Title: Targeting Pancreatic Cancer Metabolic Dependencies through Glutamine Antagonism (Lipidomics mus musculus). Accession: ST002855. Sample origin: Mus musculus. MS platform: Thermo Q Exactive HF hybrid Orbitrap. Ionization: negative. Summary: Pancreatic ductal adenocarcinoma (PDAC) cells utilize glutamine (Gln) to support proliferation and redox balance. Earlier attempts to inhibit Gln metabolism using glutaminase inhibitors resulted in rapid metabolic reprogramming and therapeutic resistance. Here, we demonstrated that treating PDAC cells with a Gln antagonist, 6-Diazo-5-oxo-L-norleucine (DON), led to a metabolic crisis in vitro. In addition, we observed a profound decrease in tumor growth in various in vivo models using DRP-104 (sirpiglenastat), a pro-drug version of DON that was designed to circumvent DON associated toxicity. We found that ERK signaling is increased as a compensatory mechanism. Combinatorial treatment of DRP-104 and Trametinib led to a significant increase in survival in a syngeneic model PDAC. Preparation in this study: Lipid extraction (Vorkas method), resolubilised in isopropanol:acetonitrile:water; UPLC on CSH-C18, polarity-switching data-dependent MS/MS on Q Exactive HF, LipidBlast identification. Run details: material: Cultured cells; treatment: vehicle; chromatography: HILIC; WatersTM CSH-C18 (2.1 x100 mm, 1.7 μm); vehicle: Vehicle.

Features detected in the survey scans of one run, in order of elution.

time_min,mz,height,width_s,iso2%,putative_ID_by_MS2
0.13,1465.972,8.4e4,10,7,
0.15,1565.965,7.4e4,10,7,
1.10,628.058,7.7e4,7,-,
1.12,606.076,2.4e5,8,5,
1.15,353.049,4.1e5,7,2,
1.15,367.244,9.4e4,7,39,
1.17,354.062,7.7e4,5,-,
1.17,357.090,6.9e4,5,-,
1.19,377.086,1.2e5,4,-,
1.27,387.026,8.7e5,5,-,
1.27,373.011,8.1e5,5,-,
1.27,455.014,5.0e5,5,-,
1.27,440.998,4.6e5,6,-,
1.27,358.995,4.4e5,8,-,
1.27,469.029,4.2e5,5,-,
1.27,523.001,3.8e5,6,-,
1.27,537.017,3.4e5,5,-,
1.27,508.985,2.9e5,8,4,
1.27,605.005,2.7e5,6,-,
1.27,426.982,2.5e5,9,-,
1.27,590.989,2.2e5,8,-,
1.27,538.975,1.9e5,6,-,
1.27,619.020,1.9e5,5,-,
1.27,551.033,1.8e5,5,-,
1.27,470.988,1.6e5,6,-,
1.27,620.979,1.6e5,6,-,
1.27,687.008,1.6e5,6,-,
1.27,388.985,1.4e5,5,-,
1.27,403.000,1.4e5,5,-,
1.27,552.991,1.4e5,6,-,
1.27,456.972,1.4e5,8,-,
1.27,485.003,1.1e5,5,-,
1.27,702.982,1.1e5,6,-,
1.27,634.994,1.1e5,4,-,
1.27,754.996,1.1e5,6,-,
1.27,701.024,9.7e4,4,-,
1.27,374.969,8.9e4,8,-,
1.27,784.986,8.2e4,5,-,
1.27,852.973,8.0e4,5,-,
1.27,769.011,7.7e4,5,-,
1.27,716.998,6.9e4,4,-,
1.30,576.973,1.9e5,9,-,
1.30,672.993,1.8e5,6,-,
1.30,524.960,1.7e5,9,6,
1.30,658.977,1.7e5,8,-,
1.30,606.963,1.5e5,8,-,
1.30,688.966,1.5e5,8,10,
1.30,740.980,1.1e5,8,-,
1.30,756.954,1.1e5,8,-,
1.30,770.970,1.0e5,6,-,
1.30,838.957,9.9e4,5,-,
1.30,824.942,9.4e4,6,14,
1.30,726.965,8.6e4,8,-,
1.30,822.983,7.1e4,8,-,
1.30,906.945,6.8e4,6,-,
1.30,808.968,6.8e4,8,-,
1.32,494.970,1.8e5,9,4,
1.32,674.951,1.6e5,6,6,
1.32,592.948,1.4e5,8,-,
1.32,660.935,1.2e5,8,-,
1.32,644.961,1.2e5,9,-,
1.32,562.958,1.1e5,9,-,
1.32,742.939,9.5e4,8,-,
1.32,442.957,8.4e4,9,-,
1.32,810.926,7.2e4,8,-,
1.32,728.923,6.8e4,8,-,
1.32,690.925,6.7e4,6,-,
1.34,510.944,1.3e5,8,-,
1.34,412.967,1.2e5,9,-,
1.34,578.932,1.1e5,7,-,
1.34,480.954,9.2e4,9,-,
1.34,630.946,6.9e4,8,-,
1.38,411.161,7.0e4,9,-,
1.47,394.888,1.4e5,7,56,
1.67,479.284,1.1e5,8,6,
1.69,396.147,1.5e5,9,5,
1.69,393.172,1.2e5,20,5,
1.69,379.157,1.0e5,10,4,
1.86,410.162,1.7e5,9,4,
1.86,407.188,1.4e5,10,4,
2.03,422.328,4.7e6,6,4,
2.03,408.312,2.1e6,6,4,
2.03,394.296,7.8e5,6,3,
2.03,597.305,2.8e5,10,6,
2.03,377.273,1.4e5,8,3,
2.03,428.276,7.7e4,8,-,
2.10,421.204,1.1e5,10,6,
2.12,424.178,7.7e4,10,4,
2.36,353.213,2.5e5,8,3,
2.36,450.360,9.9e4,8,4,
2.60,412.299,1.5e5,9,36,
2.62,450.359,1.2e7,8,5,
2.62,436.343,4.5e6,8,4,
2.62,422.328,2.0e6,8,4,
2.62,377.273,2.1e5,9,5,
2.62,439.318,1.9e5,8,-,
2.62,426.315,1.1e5,9,37,
2.62,453.333,1.0e5,8,-,
2.64,380.257,9.3e4,17,-,
2.66,456.308,9.5e4,10,-,
2.71,554.347,1.3e5,7,-,
2.71,599.321,1.2e5,8,5,
2.84,587.407,1.6e5,8,5,
3.15,540.368,8.8e4,8,4,
3.28,438.301,1.4e5,7,3,
3.49,478.390,3.4e6,8,5,
3.49,464.375,1.2e6,8,5,
3.49,450.359,4.5e5,8,4,
3.49,377.273,1.4e5,8,5,
3.49,484.339,7.1e4,5,-,
3.56,358.297,1.9e5,6,4,
3.62,582.379,1.5e5,7,5,
3.78,439.307,7.8e4,7,-,
3.95,395.296,1.1e5,7,4,
3.98,415.307,1.3e5,7,3,
4.13,465.305,2.7e6,6,5,
4.13,550.283,2.0e5,6,5,
4.13,547.308,1.5e5,6,6,
4.13,533.292,8.7e4,6,5,
4.13,523.263,6.7e4,6,28,
4.35,449.349,1.5e5,7,4,
4.63,386.328,3.0e5,7,3,
4.63,372.312,1.0e5,7,-,
4.63,362.284,8.6e4,7,33,
4.70,839.125,1.8e5,5,21,
5.54,365.268,6.7e4,8,-,
5.58,791.489,7.6e4,7,14,
5.73,477.380,7.9e4,8,-,
6.32,365.268,2.1e5,8,2,
6.32,368.242,1.0e5,8,-,
6.32,351.252,1.0e5,8,-,
6.56,805.489,1.0e5,9,12,
6.93,734.500,6.8e4,12,13,
7.15,819.520,2.2e5,7,17,
7.22,760.515,9.8e4,8,11,
7.24,881.521,1.0e5,8,15,
7.48,745.504,2.3e5,8,11,
7.83,881.521,6.7e4,7,16,
7.85,831.505,7.9e4,8,14,
8.02,771.520,7.6e4,12,14,
8.05,907.537,8.1e4,8,16,
8.07,857.521,1.4e5,8,14,
8.20,807.505,1.7e5,9,13,
8.37,857.520,4.2e5,7,15,
8.44,833.520,6.6e5,9,14,
8.59,733.552,3.5e5,8,10,
8.61,883.536,1.0e6,8,16,
8.61,965.540,7.6e4,9,19,
8.65,758.499,1.0e5,13,12,
8.72,909.552,7.3e4,9,20,
8.74,736.515,4.8e5,9,11,
8.74,722.499,8.9e4,8,10,
8.76,719.488,1.1e5,10,10,
8.96,759.567,5.8e5,8,11,
8.96,745.552,9.6e4,8,11,
9.00,745.504,1.4e5,14,12,
9.05,859.536,2.3e5,13,14,
9.07,762.530,1.2e6,8,11,
9.07,748.515,1.9e5,8,11,
9.07,830.518,9.5e4,8,11,
9.07,844.533,7.1e4,8,14,
9.20,883.536,1.7e5,8,19,
9.31,759.567,7.9e4,8,12,
9.35,859.536,1.7e5,9,16,
9.35,747.520,7.3e4,9,-,
9.40,788.546,1.1e6,9,12,
9.40,774.530,1.8e5,9,13,
9.40,856.534,8.0e4,9,13,
9.40,870.549,7.5e4,9,15,
9.55,838.562,8.3e4,8,14,
9.59,871.535,7.5e4,8,12,
9.61,885.552,1.7e5,9,15,
9.61,847.536,6.9e4,10,13,
9.63,843.541,1.4e5,8,15,
9.68,773.535,3.4e5,14,-,
9.74,645.451,7.1e4,16,10,
9.83,869.557,5.1e5,10,15,
9.89,747.567,1.6e5,9,10,
10.05,686.478,1.0e5,9,9,
10.07,814.562,7.3e4,16,16,
10.20,736.494,1.0e5,8,12,
10.22,909.552,2.0e5,8,-,
10.24,859.536,2.8e5,13,15,
10.31,722.536,9.1e4,8,10,
10.42,776.546,1.3e5,10,12,
10.44,885.552,4.5e5,9,16,
10.48,834.531,1.9e5,8,-,
10.68,835.536,8.1e5,12,14,
10.68,917.539,7.4e4,10,15,
10.70,748.551,9.8e4,27,12,
10.76,802.562,1.1e5,9,12,
10.93,885.551,2.0e6,9,16,
10.93,967.554,1.6e5,9,19,
10.95,861.551,2.1e6,9,15,
10.95,943.554,1.7e5,9,14,
10.97,774.566,7.6e4,10,13,
11.00,835.535,7.9e4,8,-,
11.02,760.514,6.2e5,10,12,
11.02,782.496,9.7e4,10,11,
11.04,911.567,1.2e5,9,18,
11.12,786.530,2.8e5,18,-,
11.23,810.531,2.8e5,9,14,
11.23,787.534,1.3e5,18,-,
11.32,864.578,7.2e4,8,13,
11.36,836.546,1.1e5,9,18,
11.39,761.582,6.1e6,9,12,
11.39,747.519,4.5e5,9,11,
11.39,843.585,4.0e5,9,13,
11.39,764.557,2.0e5,9,11,
11.39,737.538,1.8e5,10,33,
11.39,911.573,1.5e5,10,15,
11.39,887.566,9.9e4,10,18,
11.39,925.589,9.6e4,9,15,
11.39,819.541,8.1e4,10,29,
11.39,897.557,7.0e4,10,14,
11.41,747.567,8.1e5,9,11,
11.41,829.570,3.0e5,10,14,
11.41,687.545,1.7e5,8,11,
11.41,799.528,8.6e4,9,9,
11.41,846.560,6.7e4,9,13,
11.45,491.360,1.3e5,22,6,
11.47,861.551,3.6e5,17,15,
11.54,365.343,2.1e5,9,3,
11.54,463.328,1.8e5,13,8,
11.56,505.375,4.3e5,13,7,
11.56,377.273,1.8e5,19,5,
11.56,846.548,1.1e5,9,13,
11.56,433.336,8.6e4,13,-,
11.56,740.502,6.9e4,8,29,
11.58,764.546,8.4e5,9,11,
11.58,750.530,1.7e5,9,10,
11.58,832.534,9.0e4,9,11,
11.62,873.551,1.6e5,9,15,
11.66,773.535,1.1e5,23,13,
11.75,796.655,1.5e5,9,12,
11.86,748.551,8.3e4,9,11,
11.88,861.551,9.4e4,18,-,
11.90,871.572,1.4e5,10,-,
11.97,790.561,3.3e6,10,13,
11.97,776.546,4.7e5,12,12,
11.97,872.564,2.1e5,13,16,
11.97,858.549,2.1e5,12,15,
11.97,766.517,1.1e5,12,32,
11.97,793.536,9.8e4,12,15,
11.99,940.552,8.9e4,13,19,
12.16,887.567,4.6e5,9,14,
12.16,571.470,1.9e5,9,7,
12.16,849.551,1.1e5,9,11,
12.16,544.450,8.8e4,9,38,
12.18,840.577,2.0e5,9,15,
12.26,720.498,1.1e5,9,13,
12.26,821.556,8.4e4,12,13,
12.31,884.564,1.7e5,10,16,
12.31,966.568,7.4e4,12,16,
12.31,824.603,7.0e4,9,11,
12.33,816.577,2.7e6,9,14,
12.33,802.561,3.7e5,10,14,
12.33,898.580,2.1e5,9,14,
12.33,819.552,8.9e4,12,-,
12.33,786.530,8.4e4,10,-,
12.33,792.533,8.4e4,10,-,
12.37,861.551,1.1e5,9,14,
12.40,788.524,9.6e4,14,-,
12.50,866.593,1.5e5,20,17,
12.52,847.572,1.7e5,17,-,
12.52,774.530,9.1e4,10,-,
12.57,871.572,1.9e5,9,16,
12.61,763.598,1.5e6,9,12,
12.61,749.582,1.9e5,9,13,
12.61,845.601,1.2e5,9,12,
12.61,831.586,9.2e4,9,13,
12.63,597.485,4.6e5,9,8,
12.63,570.466,2.1e5,9,32,
12.63,594.511,1.3e5,8,9,
12.63,580.495,7.0e4,8,10,
12.65,673.482,7.7e4,17,12,
12.70,758.580,2.7e5,9,12,
12.70,761.554,2.1e5,9,12,
12.70,734.536,1.9e5,9,28,
12.74,746.535,8.2e4,13,9,
12.83,688.493,1.3e5,9,9,
12.85,722.514,1.1e5,9,12,
12.98,738.509,2.3e5,8,12,
12.98,699.498,7.0e4,18,11,
13.02,748.551,1.4e5,8,10,
13.06,913.582,7.7e4,8,22,
13.08,887.566,2.2e6,6,16,PI 38:3; C47H85O13P [M-H]-
13.08,714.509,8.9e5,7,12,
13.08,842.593,2.6e5,13,14,
13.08,969.570,1.9e5,6,19,
13.08,796.512,9.8e4,7,13,
13.10,850.597,2.4e5,6,13,
13.12,778.561,1.2e5,6,18,
13.19,764.524,5.6e5,10,13,
13.19,846.528,6.8e4,8,16,
13.21,573.485,1.1e5,7,10,
13.25,876.613,1.7e5,7,19,
13.25,838.561,7.1e4,7,18,
13.28,774.566,3.9e5,7,-,
13.28,797.605,1.9e5,7,12,
13.28,879.608,9.3e4,7,17,
13.30,811.621,1.3e6,7,14,
13.30,746.514,9.5e5,7,13,
13.30,893.624,1.2e5,7,16,
13.30,810.615,8.6e4,5,-,
13.32,750.566,1.3e6,7,11,
13.32,824.582,2.0e5,7,28,
13.32,736.550,1.9e5,7,12,
13.32,832.569,1.1e5,7,-,
13.32,828.517,9.7e4,7,-,
13.32,818.553,8.4e4,7,13,
13.34,804.577,5.5e5,8,13,
13.34,842.592,2.3e5,9,18,
13.34,790.561,7.7e4,8,-,
13.36,863.566,4.3e6,6,15,PI 36:1; C45H85O13P [M-H]-
13.36,945.569,3.6e5,6,17,
13.36,714.509,1.8e5,9,-,
13.36,921.525,8.1e4,6,39,
13.36,948.544,7.6e4,6,-,
13.38,850.597,1.2e5,9,-,
13.38,1027.572,8.6e4,6,-,
13.38,696.498,7.6e4,6,-,
13.43,901.582,7.4e4,7,-,
13.45,772.529,3.3e5,8,-,
13.45,868.608,1.4e5,10,-,
13.45,599.501,7.9e4,8,-,
13.47,585.485,1.9e5,5,-,
13.47,582.510,1.0e5,5,-,
13.47,558.466,9.9e4,5,36,
13.49,776.582,4.1e6,7,12,
13.49,762.566,5.7e5,7,-,
13.49,830.592,4.8e5,7,13,
13.49,763.569,4.6e5,6,6,
13.49,858.585,3.1e5,9,16,
13.49,740.524,2.2e5,9,14,
13.49,760.595,2.1e5,6,-,
13.49,774.566,2.0e5,10,-,
13.49,844.569,1.9e5,9,17,
13.49,736.551,1.7e5,6,-,
13.49,407.140,1.7e5,348,-,
13.49,752.538,1.6e5,7,-,
13.49,913.580,7.0e4,6,-,
13.49,780.560,7.0e4,7,-,
13.49,926.572,6.9e4,10,-,
13.51,788.545,5.5e6,6,13,
13.51,810.527,6.4e5,6,11,
13.51,814.561,2.2e5,7,-,
13.51,892.530,1.6e5,7,10,
13.51,873.523,8.4e4,7,-,
13.51,846.504,7.2e4,7,35,
13.55,748.529,1.9e6,6,12,
13.55,764.524,2.0e5,6,-,
13.55,830.533,1.6e5,6,-,
13.57,826.597,1.4e6,6,15,
13.57,812.582,1.7e5,6,-,
13.57,908.601,1.1e5,6,-,
13.57,800.582,9.4e4,9,-,
13.59,802.597,1.7e6,7,14,
13.59,788.580,2.3e5,5,-,
13.59,884.601,1.4e5,7,18,
13.59,714.508,7.7e4,9,-,
13.59,870.585,7.3e4,5,-,
13.61,852.613,1.4e6,6,15,
13.61,775.549,1.1e6,7,8,
13.61,774.545,1.0e6,5,-,
13.61,838.597,1.9e5,6,-,
13.61,934.616,1.2e5,6,-,
13.61,857.552,9.0e4,7,-,
13.61,856.548,8.8e4,5,-,
13.61,855.587,6.8e4,6,-,
13.63,709.552,1.1e5,5,-,
13.66,672.498,9.9e5,5,-,
13.66,878.629,3.1e5,7,19,
13.66,740.524,2.0e5,8,-,
13.66,863.566,9.7e4,7,-,
13.66,754.501,9.3e4,7,-,
13.68,722.514,4.0e6,6,10,
13.68,804.517,3.3e5,6,-,
13.68,702.509,1.1e5,8,-,
13.68,807.492,1.1e5,7,-,
13.68,780.473,7.9e4,6,-,
13.70,842.592,3.1e5,7,13,
13.70,892.609,2.4e5,5,-,
13.70,659.503,1.7e5,9,13,
13.70,648.498,9.1e4,5,-,
13.73,748.529,1.7e6,7,12,
13.73,889.582,7.6e5,6,15,
13.73,873.587,2.7e5,6,-,
13.73,830.533,1.5e5,7,11,
13.73,766.540,1.3e5,8,-,
13.73,789.585,1.1e5,7,-,
13.73,764.582,1.1e5,6,-,
13.75,698.514,3.4e5,7,-,
13.75,728.524,1.8e5,7,14,
13.75,870.585,7.1e4,8,-,
13.75,685.518,6.7e4,9,-,
13.77,789.614,4.7e5,5,-,
13.77,894.622,8.3e4,8,-,
13.79,792.577,3.0e6,6,12,
13.79,778.561,3.9e5,6,13,
